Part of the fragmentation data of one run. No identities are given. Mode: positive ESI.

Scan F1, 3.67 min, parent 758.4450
88.113 | 9
125.004 | 3
184.073 | 19
281.054 | 1
415.036 | 2
503.114 | 1
698.284 | 1
758.444 | 100

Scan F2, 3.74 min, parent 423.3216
59.062 | 1
84.082 | 4
88.115 | 4
126.021 | 1
149.029 | 1
150.026 | 1
154.936 | 2
156.945 | 5
183.116 | 1
214.990 | 10
240.987 | 1
257.029 | 2
258.919 | 1
258.984 | 5
280.113 | 2
301.030 | 2
302.962 | 2
302.999 | 1
319.025 | 1
319.041 | 2
322.172 | 2
324.348 | 2
340.199 | 2
362.971 | 3
362.991 | 2
363.016 | 3
423.321 | 100

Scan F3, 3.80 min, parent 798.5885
149.024 | 21
167.035 | 6
261.147 | 3
279.160 | 8
391.282 | 100
408.307 | 3
798.584 | 13

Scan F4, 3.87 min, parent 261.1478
54.988 | 3
88.114 | 5
98.977 | 100
99.979 | 28
140.003 | 39
140.962 | 6
141.007 | 23
141.040 | 4
141.049 | 6
158.996 | 22
159.032 | 28
160.003 | 20
160.035 | 23
183.102 | 4
200.061 | 5
200.935 | 6
200.966 | 6
201.012 | 4
201.031 | 11
201.061 | 14
201.096 | 5
201.121 | 7
219.081 | 6
219.983 | 6
220.053 | 13
242.992 | 3
244.124 | 3
244.147 | 3

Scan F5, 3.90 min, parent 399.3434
57.074 | 5
57.081 | 2
59.064 | 12
88.113 | 20
98.991 | 3
123.118 | 12
129.053 | 4
143.007 | 3
157.081 | 3
175.018 | 3
199.073 | 36
237.010 | 7
242.923 | 2
256.959 | 7
279.208 | 4
299.161 | 65
338.966 | 66
339.048 | 6
354.319 | 6
354.332 | 6
399.344 | 100

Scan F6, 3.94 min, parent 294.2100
57.073 | 13
84.082 | 22
88.109 | 11
101.060 | 7
103.127 | 11
113.951 | 19
131.952 | 29
131.964 | 7
136.073 | 8
146.075 | 9
153.067 | 18
157.054 | 27
161.084 | 9
161.095 | 23
161.100 | 14
161.115 | 14
193.115 | 20
203.107 | 42
210.118 | 10
211.120 | 16
220.138 | 42
221.122 | 100
234.022 | 5
234.065 | 11
252.202 | 51
259.231 | 23
277.166 | 12
277.179 | 80

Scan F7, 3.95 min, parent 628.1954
73.051 | 4
147.067 | 3
207.035 | 4
223.063 | 22
241.078 | 4
267.000 | 33
281.053 | 23
297.083 | 11
324.988 | 4
341.015 | 18
341.030 | 5
355.070 | 91
371.101 | 100
373.773 | 3
429.080 | 16
429.109 | 2
445.125 | 21
445.159 | 2
593.168 | 4
611.162 | 3
611.195 | 4
628.204 | 67

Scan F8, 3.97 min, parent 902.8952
649.209 | 2
689.241 | 2
767.289 | 5
768.293 | 5
807.321 | 4
808.324 | 4
885.367 | 52
886.369 | 100
887.372 | 3

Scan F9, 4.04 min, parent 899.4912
890.345 | 10
891.316 | 7
891.374 | 100
891.466 | 2
892.346 | 7
892.383 | 13

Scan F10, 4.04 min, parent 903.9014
650.213 | 3
690.243 | 4
767.287 | 3
768.291 | 10
769.293 | 5
808.321 | 7
809.323 | 4
885.366 | 14
886.367 | 98
887.370 | 100
888.373 | 10
903.898 | 2

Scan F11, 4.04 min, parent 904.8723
651.218 | 2
691.246 | 3
767.288 | 3
768.290 | 4
769.294 | 8
770.297 | 3
807.316 | 2
809.330 | 6
810.329 | 2
885.366 | 33
886.368 | 14
887.372 | 100
888.375 | 78
889.376 | 3
904.867 | 8

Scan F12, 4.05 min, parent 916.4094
689.241 | 4
767.273 | 2
767.296 | 7
807.337 | 5
885.325 | 18
885.367 | 100
885.427 | 3
886.366 | 37
902.373 | 5
902.429 | 3
903.415 | 4
907.332 | 4
907.349 | 7
907.364 | 7
908.337 | 4
908.370 | 7
916.416 | 24

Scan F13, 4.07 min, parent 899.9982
883.376 | 5
885.348 | 5
890.420 | 4
891.376 | 100
891.444 | 2
892.380 | 83

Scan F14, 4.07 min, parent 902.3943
571.163 | 2
649.211 | 6
689.242 | 7
729.274 | 3
767.288 | 16
807.319 | 13
882.539 | 3
885.365 | 100
886.366 | 13
886.618 | 2
886.887 | 2
887.085 | 3
887.320 | 8
887.547 | 2
887.765 | 4
902.393 | 13

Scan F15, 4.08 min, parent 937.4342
88.114 | 3
689.226 | 3
767.289 | 10
807.333 | 3
885.368 | 100
886.348 | 7
886.377 | 12
902.378 | 8
902.415 | 8
903.384 | 4
907.334 | 5
907.392 | 2
937.424 | 6

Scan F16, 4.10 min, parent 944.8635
59.064 | 18
767.264 | 9
767.290 | 6
768.288 | 7
807.328 | 5
808.313 | 7
885.367 | 100
886.371 | 88
887.354 | 4
887.372 | 10
887.405 | 13
888.366 | 4
902.363 | 7
903.401 | 12
904.384 | 5
904.822 | 5
904.840 | 12
905.352 | 16
906.350 | 14
907.325 | 8
907.356 | 11
936.344 | 9
944.866 | 22

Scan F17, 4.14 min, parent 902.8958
767.285 | 5
768.288 | 5
807.320 | 3
808.321 | 4
885.366 | 44
886.369 | 100

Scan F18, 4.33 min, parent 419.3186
57.077 | 21
59.062 | 17
71.090 | 29
85.101 | 6
88.114 | 21
127.151 | 19
149.020 | 100
149.033 | 29
275.165 | 58
280.953 | 17
293.183 | 41
359.108 | 26

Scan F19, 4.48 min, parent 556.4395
85.101 | 1
89.062 | 3
133.084 | 7
177.107 | 3
177.121 | 1
221.131 | 1
338.346 | 1
371.100 | 2
371.228 | 34
413.272 | 2
434.239 | 8
494.268 | 8
496.246 | 5
498.262 | 2
539.414 | 2
556.441 | 100

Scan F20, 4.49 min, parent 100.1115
53.007 | 4
53.042 | 9
55.058 | 100
58.066 | 3
83.088 | 74
100.114 | 100

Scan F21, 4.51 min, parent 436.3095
113.134 | 5
149.023 | 79
149.048 | 4
167.035 | 14
261.153 | 8
279.157 | 10
279.187 | 3
374.273 | 9
376.287 | 66
376.317 | 8
391.283 | 100
419.317 | 5

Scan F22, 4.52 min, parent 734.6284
173.042 | 10
184.073 | 83
285.167 | 12
356.974 | 4
397.291 | 100
415.291 | 3
415.317 | 3
551.512 | 3
619.454 | 4
674.487 | 4
734.632 | 42

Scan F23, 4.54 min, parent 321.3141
55.059 | 10
109.102 | 4
123.123 | 11
149.021 | 25
149.125 | 12
194.126 | 19
196.107 | 10
200.978 | 19
238.155 | 21
279.165 | 6
303.311 | 48
306.178 | 24
321.312 | 100

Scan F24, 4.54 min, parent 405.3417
71.088 | 16
85.100 | 17
123.120 | 21
127.150 | 7
149.022 | 100
180.073 | 25
293.177 | 16
322.228 | 22
345.357 | 12

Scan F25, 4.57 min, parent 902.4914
207.997 | 5
695.501 | 3
717.486 | 14
767.293 | 4
815.438 | 1
815.470 | 3
885.373 | 57
902.491 | 100

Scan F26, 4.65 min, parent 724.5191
100.111 | 5
184.070 | 1
285.227 | 1
334.190 | 2
364.264 | 3
609.524 | 4
693.236 | 4
706.525 | 4
724.517 | 100

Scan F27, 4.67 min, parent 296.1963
87.046 | 11
125.068 | 52
127.085 | 26
149.020 | 35
149.028 | 100
166.012 | 45
194.931 | 33
209.166 | 51
212.105 | 51
251.143 | 37
254.143 | 75
254.159 | 93
254.188 | 37
261.166 | 38
279.179 | 59
279.221 | 20

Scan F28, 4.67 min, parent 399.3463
57.073 | 25
59.065 | 3
81.073 | 13
88.115 | 7
101.097 | 7
102.127 | 22
123.114 | 12
143.011 | 13
193.097 | 20
199.076 | 51
256.955 | 6
256.971 | 18
299.162 | 75
299.188 | 19
312.212 | 19
338.962 | 91
381.309 | 36
399.346 | 100

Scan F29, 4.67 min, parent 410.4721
88.114 | 1
88.122 | 1
132.137 | 5
149.023 | 15
150.027 | 20
151.028 | 6
151.043 | 2
167.029 | 3
169.035 | 1
191.103 | 1
206.128 | 1
262.153 | 1
264.142 | 1
327.204 | 1
336.333 | 6
357.274 | 2
393.289 | 17
393.386 | 6
410.472 | 100

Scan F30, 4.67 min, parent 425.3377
88.114 | 13
102.126 | 1
239.147 | 5
259.034 | 3
260.996 | 1
299.178 | 1
305.121 | 4
364.991 | 1
425.337 | 100

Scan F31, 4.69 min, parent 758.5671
184.074 | 20
573.485 | 67
758.568 | 100

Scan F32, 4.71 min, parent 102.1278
53.005 | 1
57.073 | 1
58.068 | 1
59.901 | 2
60.048 | 43
60.084 | 31
74.101 | 1
84.083 | 1
102.129 | 100

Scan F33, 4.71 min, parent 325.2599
88.113 | 100
208.172 | 16
223.114 | 27
238.163 | 89
265.077 | 23
266.191 | 6
308.253 | 19
308.266 | 6
325.259 | 52

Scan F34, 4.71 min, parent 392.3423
71.086 | 3
113.134 | 3
121.029 | 2
149.023 | 100
150.026 | 49
167.034 | 12
168.038 | 6
262.153 | 2
279.159 | 4
280.164 | 7
392.338 | 4

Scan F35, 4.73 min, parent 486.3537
88.112 | 32
100.112 | 7
424.364 | 10
486.350 | 100

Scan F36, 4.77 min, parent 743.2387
59.062 | 11
184.076 | 3
340.299 | 1
413.268 | 3
413.289 | 2
534.941 | 3
544.512 | 3
563.491 | 3
563.521 | 1
628.536 | 11
725.537 | 2
725.581 | 2
726.452 | 2
743.231 | 100

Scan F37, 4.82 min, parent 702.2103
184.074 | 4
207.031 | 5
223.065 | 11
252.271 | 3
264.274 | 6
265.264 | 3
267.000 | 9
281.053 | 6
282.295 | 4
297.093 | 11
315.090 | 3
341.022 | 32
355.068 | 51
369.229 | 4
371.102 | 61
429.093 | 40
445.119 | 27
503.500 | 4
504.455 | 5
522.525 | 13
617.419 | 13
617.440 | 3
667.172 | 11
683.549 | 5
684.537 | 3
684.557 | 29
684.595 | 3
702.210 | 100

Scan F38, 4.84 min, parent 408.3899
71.087 | 4
113.133 | 3
121.028 | 3
149.023 | 100
167.035 | 14
261.147 | 4
279.159 | 11
391.285 | 57

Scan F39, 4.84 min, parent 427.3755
88.112 | 8
255.144 | 13
409.366 | 100

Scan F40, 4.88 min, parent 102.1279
58.068 | 2
60.048 | 37
60.084 | 32
74.099 | 1
102.130 | 100

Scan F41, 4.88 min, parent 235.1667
57.073 | 5
151.063 | 5
165.107 | 3
179.106 | 28
217.082 | 7
235.170 | 100

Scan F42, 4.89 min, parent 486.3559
88.112 | 6
88.119 | 13
100.110 | 2
302.163 | 6
426.346 | 7
486.358 | 100

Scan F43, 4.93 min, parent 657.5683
59.062 | 3
292.201 | 4
309.046 | 2
384.256 | 2
413.260 | 1
468.373 | 2
469.383 | 10
558.460 | 55
581.425 | 3
592.374 | 2
597.334 | 2
597.419 | 2
640.444 | 2
657.563 | 100

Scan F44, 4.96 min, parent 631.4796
59.065 | 7
146.982 | 1
366.327 | 3
426.400 | 7
443.367 | 19
555.390 | 1
555.422 | 18
572.371 | 26
573.438 | 25
614.489 | 5
631.477 | 100

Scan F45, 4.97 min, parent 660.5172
86.097 | 3
88.113 | 5
125.000 | 3
184.074 | 100
443.346 | 13
519.430 | 6
519.451 | 7
545.452 | 19
555.402 | 9
573.429 | 2
658.413 | 10
660.515 | 54

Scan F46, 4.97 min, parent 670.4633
69.036 | 1
105.079 | 1
119.088 | 2
239.232 | 1
280.184 | 1
385.284 | 9
385.312 | 1
413.257 | 1
501.340 | 4
501.365 | 2
519.351 | 5
519.373 | 16
625.385 | 3
625.403 | 6
625.433 | 11
653.418 | 6
653.442 | 10
653.474 | 11
670.472 | 100

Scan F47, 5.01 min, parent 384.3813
57.073 | 9
62.062 | 10
73.031 | 14
88.117 | 49
102.128 | 13
123.114 | 9
149.067 | 25
164.149 | 5
193.090 | 17
214.168 | 18
227.131 | 63
255.120 | 100
260.906 | 27
288.919 | 43
288.932 | 21
297.225 | 14
307.214 | 29
366.374 | 16
367.287 | 8
367.353 | 48

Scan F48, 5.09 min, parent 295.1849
87.008 | 20
124.050 | 35
137.055 | 25
204.106 | 15
212.113 | 46
217.036 | 23
221.142 | 16
222.121 | 16
236.135 | 64
253.132 | 100

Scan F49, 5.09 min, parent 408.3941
71.087 | 3
113.134 | 3
149.023 | 100
167.033 | 14
261.152 | 3
279.157 | 8
391.284 | 41
408.395 | 11

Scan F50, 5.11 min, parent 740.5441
88.113 | 2
88.119 | 1
184.079 | 2
311.260 | 1
313.271 | 2
336.152 | 1
339.283 | 2
350.334 | 6
359.258 | 1
402.233 | 2
459.231 | 1
551.500 | 5
557.472 | 10
597.455 | 1
597.490 | 22
599.480 | 1
599.509 | 12
625.517 | 1
653.440 | 2
681.458 | 11
681.495 | 3
723.498 | 3
740.534 | 100

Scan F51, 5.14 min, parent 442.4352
59.064 | 39
88.112 | 9
102.131 | 5
165.091 | 1
384.333 | 8
407.376 | 16
425.343 | 6
442.438 | 100

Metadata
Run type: pooled QC
Data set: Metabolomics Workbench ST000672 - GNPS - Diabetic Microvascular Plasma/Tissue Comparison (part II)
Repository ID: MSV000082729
